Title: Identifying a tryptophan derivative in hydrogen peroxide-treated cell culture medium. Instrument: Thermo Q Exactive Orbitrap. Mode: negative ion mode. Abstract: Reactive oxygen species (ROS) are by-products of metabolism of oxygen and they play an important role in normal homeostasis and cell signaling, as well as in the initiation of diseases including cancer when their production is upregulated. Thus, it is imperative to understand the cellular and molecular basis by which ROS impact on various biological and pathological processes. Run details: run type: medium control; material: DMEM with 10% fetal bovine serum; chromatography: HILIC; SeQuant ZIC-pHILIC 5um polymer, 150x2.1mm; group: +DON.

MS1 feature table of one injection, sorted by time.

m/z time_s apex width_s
292.1404 410 1.3e5 25
361.1603 410 6.6e4 15
214.0909 410 6.4e4 18
103.9979 410 6.0e4 255
411.1155 410 5.3e4 13
282.0492 410 5.2e4 14
421.1792 410 5.0e4 13
165.0679 410 3.6e4 18
203.1032 410 2.7e4 26
176.1025 410 2.7e4 14
180.0658 410 2.6e4 16
238.0396 410 2.5e4 18
204.0637 411 1.1e5 16
202.1078 411 7.0e4 22
132.8668 411 4.8e4 58
351.1330 411 4.7e4 17
248.0539 411 3.8e4 18
258.0812 411 3.1e4 18
222.0620 411 2.3e4 19
175.0618 412 1.7e5 6
164.1097 412 7.7e4 8
147.0303 414 3.4e4 19
338.0373 415 2.1e5 17
348.0644 415 1.6e5 17
96.9764 416 1.9e5 87
160.0605 416 1.5e5 20
338.0009 416 9.7e4 16
360.0720 416 5.5e4 22
186.0166 416 5.2e4 26
162.0222 416 3.0e4 21
260.0961 418 2.6e4 29
89.0083 419 1.4e5 9
172.0621 419 1.4e5 8
143.0353 419 3.3e4 13
89.0383 421 1.4e5 17
270.9756 421 4.0e4 22
91.0298 423 8.5e4 26
173.9567 424 1.5e5 25
91.0389 424 1.2e5 6
174.9540 424 9.6e4 24
208.9341 424 9.2e4 32
134.9721 424 8.3e4 29
288.9862 424 7.2e4 19
336.8988 424 7.1e4 50
170.9961 424 6.9e4 69
121.0284 424 6.7e4 8
310.9022 424 5.6e4 16
184.9672 424 3.7e4 16
210.9312 424 3.5e4 34
194.9053 424 3.5e4 13
358.8810 424 2.7e4 26
286.9122 424 2.6e4 26
140.9646 424 2.5e4 24
204.9128 424 2.3e4 17
298.9137 424 2.3e4 25
156.9421 425 4.7e4 18
292.8917 425 3.0e4 12
155.9460 425 2.5e4 34
94.9625 426 7.8e4 45
162.9592 426 5.7e4 18
188.9387 426 4.7e4 22
143.0353 426 3.4e4 8
234.9322 426 2.6e4 24
166.9565 428 4.9e4 25
156.9541 428 3.5e4 16
228.9315 428 2.9e4 16
232.9244 429 2.0e5 20
91.0389 429 1.5e5 9
194.9392 429 1.1e5 25
233.9240 429 3.5e4 20
250.0366 429 2.6e4 88
90.9703 431 2.6e5 110
187.0412 431 2.1e5 5
186.0449 431 4.8e4 4
201.1126 432 4.9e4 27
94.9960 433 7.3e4 25
121.0284 433 6.8e4 9
147.0301 433 3.8e4 7
137.0823 433 2.8e4 25
219.0771 434 1.2e5 21
290.1812 436 3.0e4 18
172.0621 437 2.4e5 29
90.0087 437 2.0e5 35
161.0461 437 1.8e5 13
304.0527 437 1.5e5 16
160.0620 437 1.3e5 25
184.0623 437 1.1e5 44
174.0665 437 9.7e4 12
135.0666 437 9.6e4 43
146.0350 437 9.4e4 21
143.0354 437 8.3e4 19
186.1129 437 7.7e4 19
242.1046 437 7.0e4 11
122.0713 437 5.8e4 27
164.0651 437 5.6e4 38
311.0700 437 5.2e4 14
257.1156 437 4.9e4 22
155.0352 437 4.9e4 18
147.0304 437 4.9e4 8
251.1049 437 4.9e4 12
146.0463 437 4.7e4 11
231.0997 437 4.7e4 11
286.0472 437 4.6e4 62
226.0842 437 4.3e4 12
219.0883 437 4.2e4 19
207.0883 437 3.9e4 15
115.0291 437 3.9e4 19
159.0304 437 3.8e4 28
220.0836 437 3.8e4 27
238.0844 437 3.7e4 18
240.0889 437 3.7e4 21
283.1641 437 3.6e4 18
222.0783 437 2.8e4 9
245.1156 437 2.8e4 20
188.0822 437 2.7e4 22
139.0061 437 2.7e4 84
149.0710 437 2.6e4 26
165.0409 437 2.5e4 25
141.0195 437 2.5e4 17
268.0954 437 2.5e4 25
217.0726 437 2.4e4 17
296.1266 437 2.3e4 22
177.0963 437 2.3e4 17
217.0921 437 2.2e4 19
244.0839 437 2.2e4 34
93.0277 437 2.2e4 30
176.0458 437 2.2e4 41
258.0997 437 2.2e4 8
207.0770 439 8.0e4 17
170.0791 439 5.9e4 16
218.1042 439 5.6e4 13
188.0771 439 3.7e4 18
147.0554 439 3.0e4 26
226.1094 439 2.7e4 26
203.0681 439 2.5e4 29
253.1206 439 2.4e4 27
244.1202 439 2.3e4 19
192.0772 439 2.3e4 34
133.0783 440 1.1e5 7
148.0619 440 7.3e4 44
137.0741 440 6.9e4 9
137.1320 440 6.1e4 8
174.0413 440 3.0e4 23
134.8639 440 2.9e4 18
138.1098 440 2.4e4 13
228.1000 440 2.3e4 9
136.1001 441 2.3e5 17
268.9462 441 4.7e4 17
204.0549 441 2.6e4 17
256.2363 441 2.5e4 68
622.9954 441 2.2e4 41
131.0834 443 8.5e4 16
121.0284 443 7.1e4 9
302.0007 443 5.7e4 12
286.1290 443 5.3e4 12
152.0014 443 5.3e4 18
190.0503 443 5.1e4 18
384.9954 443 4.8e4 12
308.1111 443 2.3e4 10
130.1136 444 1.6e5 14
133.0235 444 1.5e5 13
106.0601 444 9.8e4 19
107.0555 444 3.5e4 19
133.1347 444 2.6e4 13
135.0553 445 1.7e5 24
130.0597 445 1.5e5 14
106.0204 445 1.3e5 26
161.0461 445 1.3e5 16
107.0153 445 5.0e4 28
119.0352 445 4.7e4 40
83.0249 445 3.0e4 13
144.0433 445 2.8e4 18
176.0651 445 2.6e4 40
185.0462 445 2.4e4 28
175.0981 445 2.3e4 26
170.0715 445 2.2e4 45
289.0936 446 1.3e5 11
267.1115 446 4.3e4 11
195.0259 448 7.7e4 15
121.0284 448 6.5e4 5
150.0163 448 4.1e4 14
217.0340 448 4.0e4 14
189.0089 448 3.2e4 19
284.0768 448 3.1e4 13
310.0968 448 3.0e4 23
344.1402 448 2.5e4 14
311.0757 448 2.5e4 10
218.0293 450 2.2e5 13
316.1106 450 5.8e4 24
235.0721 450 4.4e4 20
134.0587 450 2.5e4 29
103.0139 451 3.5e4 14
240.0114 453 3.6e4 10
91.0389 454 5.0e4 5
303.0074 454 3.1e4 8
143.0353 455 2.7e4 5
200.0419 455 2.2e4 28
135.0302 457 1.5e5 23
226.0578 457 2.7e4 29
240.0736 457 2.5e4 27
196.0471 458 7.9e4 16
119.0339 458 5.6e4 24
281.0128 458 3.2e4 10
130.9912 458 2.7e4 20
199.0467 458 2.5e4 10
296.9904 458 2.5e4 7
236.0787 458 2.3e4 29
330.0694 459 1.0e5 14
91.0389 459 6.0e4 6
222.0629 459 5.4e4 21
130.1128 460 1.3e5 14
123.9877 460 8.7e4 18
146.9969 460 3.9e4 19
316.9212 461 8.8e4 15
249.8930 461 8.0e4 14
251.8899 461 5.0e4 12
401.8991 461 4.3e4 14
238.0580 461 2.5e4 27
231.9432 463 2.1e5 15
273.0764 463 9.6e4 19
339.9274 463 9.4e4 18
124.9830 463 7.9e4 16
121.0284 463 7.7e4 23
150.9200 463 6.4e4 15
94.9625 463 6.0e4 6
137.0739 463 5.3e4 10
148.9692 463 4.6e4 18
417.9051 463 4.5e4 16
162.9390 463 4.2e4 16
152.9182 463 2.8e4 17
255.0847 463 2.6e4 23
253.8887 463 2.5e4 12
395.8823 463 2.4e4 10
357.9383 463 2.4e4 17
130.0587 464 1.2e5 13
192.0885 464 7.7e4 22
137.1322 464 5.6e4 18
338.9310 464 2.6e4 16
222.8738 464 2.6e4 19
147.9620 464 2.5e4 20
136.1002 465 1.9e5 16
296.0736 465 1.0e5 16
180.9408 466 2.6e4 18
131.0834 468 6.4e4 16
91.0390 468 5.2e4 23
212.0423 468 4.0e4 11
279.0847 468 3.7e4 27
146.9979 468 3.3e4 18
178.0711 468 3.0e4 13
256.0687 468 2.5e4 31
203.0668 469 7.5e4 23
101.9798 469 6.7e4 24
337.0446 469 4.6e4 23
341.1204 469 3.1e4 13
252.0737 469 2.8e4 27
284.1385 469 2.5e4 20
266.0631 469 2.5e4 11
315.9279 469 2.5e4 37
293.1006 469 2.3e4 28
278.1246 470 6.8e4 23
236.9529 470 6.7e4 41
94.9966 470 5.8e4 14
237.9501 470 4.8e4 40
209.0411 470 3.3e4 14
186.9578 470 2.3e4 18
204.0885 473 8.4e4 17
143.0353 473 2.3e4 9
234.0243 474 3.8e4 17
239.0349 476 8.3e4 9
233.0211 476 4.5e4 9
313.9312 478 2.3e5 42
150.0387 479 1.1e5 13
94.9961 479 7.1e4 14
325.0907 479 7.0e4 12
153.0596 479 6.6e4 15
116.0343 479 6.3e4 21
331.1046 479 6.2e4 16
299.0787 479 6.1e4 26
140.9853 479 4.5e4 13
93.0448 479 4.4e4 21
155.0560 479 4.4e4 15
228.0254 479 2.8e4 18
400.9902 479 2.8e4 7
105.0498 479 2.5e4 15
156.0525 481 2.1e5 15
322.0092 481 1.8e5 16
323.0126 481 1.1e5 10
194.0495 481 9.4e4 18
86.0422 481 6.9e4 20
176.0015 481 5.1e4 18
188.0356 481 4.7e4 18
239.0592 481 3.9e4 21
139.0061 481 3.6e4 18
144.0292 481 3.4e4 23
406.0007 481 3.0e4 14
380.1301 481 2.8e4 14
153.0533 482 2.1e5 15
132.8668 482 5.3e4 16
154.0215 483 4.4e4 15
238.0397 483 3.2e4 18
320.0112 485 5.3e4 16
126.9038 485 3.2e4 8
116.0495 485 2.9e4 21
134.8638 485 2.9e4 16
225.0642 486 1.4e5 18
137.0347 487 2.3e5 21
173.0826 487 9.6e4 5
199.0371 487 5.5e4 25
127.0754 489 6.4e4 28
377.0483 489 3.2e4 15
265.0572 489 3.2e4 18
132.0670 490 1.2e5 19
102.0186 490 1.1e5 25
124.9904 490 8.9e4 20
91.0390 490 4.9e4 28
264.1468 490 4.5e4 29
259.1299 490 3.6e4 30
306.0335 490 3.0e4 10
283.0785 490 2.9e4 19
215.0226 490 2.7e4 20
121.0285 494 7.0e4 33
203.0933 494 4.1e4 23
185.0828 494 4.0e4 25
188.0936 494 2.8e4 34
116.0244 495 6.5e4 16
143.0354 495 3.0e4 13
122.0350 497 2.6e5 4
173.0826 497 8.3e4 20
161.0461 497 7.5e4 24
84.0193 497 5.3e4 25
196.0623 497 4.0e4 25
107.0154 497 2.9e4 24
157.0511 498 2.2e5 16
189.0776 498 1.0e5 16
106.0205 498 7.5e4 8
158.0464 498 5.9e4 20
133.0590 498 4.2e4 31
155.0453 498 2.8e4 27
147.0303 498 2.4e4 12
172.9155 499 2.5e4 15
122.0350 501 2.6e5 15
215.8373 501 1.2e5 15
103.0139 501 6.1e4 23
300.8703 501 4.7e4 15
217.8355 501 4.4e4 18
188.9047 501 3.7e4 15
316.7392 501 3.6e4 15
106.0596 502 7.2e4 13
156.9542 502 4.7e4 54
242.0781 502 3.6e4 16
224.8031 502 3.0e4 24
107.0553 502 2.7e4 49
172.9982 502 2.5e4 28
170.0563 503 1.1e5 16
151.0252 503 7.9e4 20
94.9962 503 7.8e4 13
178.0727 505 2.6e4 42
150.9372 505 2.3e4 55
344.0226 506 4.2e4 16
206.0463 507 3.5e4 66
172.9160 507 2.8e4 27
189.0772 509 4.6e4 5
140.9646 509 3.8e4 41
174.9540 510 1.7e5 74
156.9421 510 8.9e4 47
106.0599 510 4.7e4 8
243.0620 510 4.1e4 15
234.9321 510 3.9e4 53
180.0329 510 3.4e4 19
180.9574 510 2.7e4 30
358.8808 510 2.5e4 60
173.9567 512 2.6e5 74
134.9721 512 1.1e5 61
94.9965 512 7.7e4 11
122.9665 512 6.8e4 66
166.9566 512 5.3e4 64
228.9316 512 4.2e4 47
298.9136 512 2.4e4 75
194.9392 513 1.4e5 62
188.9387 513 7.6e4 57
222.9146 513 4.1e4 30
155.9460 513 3.8e4 108
234.9213 513 3.7e4 34
235.0947 513 3.4e4 32
187.0968 514 1.4e5 12
310.9022 514 1.0e5 30
94.9630 516 7.1e4 42
161.0461 516 4.1e4 8
152.9949 516 2.9e4 26
157.0511 517 1.7e5 11
149.0460 517 9.6e4 34
189.0777 517 7.8e4 30
184.0623 517 3.6e4 15
162.9592 518 8.3e4 57
204.9128 518 2.2e4 59
184.9672 520 3.5e4 54
179.0342 523 1.2e5 25
157.0512 523 1.1e5 12
125.0346 523 6.7e4 23
161.0461 523 3.4e4 7
